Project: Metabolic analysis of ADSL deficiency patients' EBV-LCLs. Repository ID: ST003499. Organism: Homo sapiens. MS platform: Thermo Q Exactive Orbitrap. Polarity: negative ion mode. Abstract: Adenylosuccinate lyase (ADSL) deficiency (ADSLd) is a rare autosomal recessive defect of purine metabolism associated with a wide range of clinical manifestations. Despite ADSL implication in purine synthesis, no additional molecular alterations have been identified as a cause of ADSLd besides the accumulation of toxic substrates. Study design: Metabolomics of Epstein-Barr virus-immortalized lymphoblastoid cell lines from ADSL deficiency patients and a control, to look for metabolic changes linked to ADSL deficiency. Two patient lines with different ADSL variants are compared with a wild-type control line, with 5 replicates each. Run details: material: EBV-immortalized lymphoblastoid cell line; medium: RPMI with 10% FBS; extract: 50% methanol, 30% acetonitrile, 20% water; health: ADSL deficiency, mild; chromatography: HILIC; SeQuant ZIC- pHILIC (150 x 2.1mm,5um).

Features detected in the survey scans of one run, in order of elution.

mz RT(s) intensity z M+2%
83.036 195 6.0e4 - -
151.076 195 5.8e4 - -
213.150 195 5.5e4 - -
187.072 195 4.6e4 - -
332.004 196 8.5e4 - -
215.129 196 6.0e4 - -
288.987 196 5.0e4 - -
165.092 196 4.9e4 - -
257.240 196 4.6e4 - -
139.007 196 4.5e4 - -
140.986 197 6.4e4 - -
179.056 197 6.0e4 - -
219.161 197 5.3e4 - -
160.949 197 5.2e4 - -
186.046 199 4.8e5 - -
154.947 199 3.0e5 - -
125.900 199 2.5e5 - -
173.957 199 2.5e5 - -
89.018 199 1.3e5 - -
242.104 199 7.3e4 - -
241.109 199 5.3e4 - -
85.030 200 4.6e5 - -
80.917 200 2.6e5 - -
174.049 200 7.3e4 - -
204.913 200 6.7e4 - -
72.993 200 5.7e4 - -
192.998 200 5.6e4 - -
440.861 200 5.6e4 - -
163.040 200 5.4e4 - -
112.999 200 4.9e4 - -
188.939 201 2.8e5 - -
377.984 201 7.9e4 - -
73.030 202 4.9e5 - -
76.970 202 2.9e5 - -
152.035 202 2.2e5 - -
174.955 202 1.5e5 - -
156.943 202 7.6e4 - -
346.995 202 5.8e4 - -
178.100 202 4.6e4 - -
125.900 204 2.0e5 - -
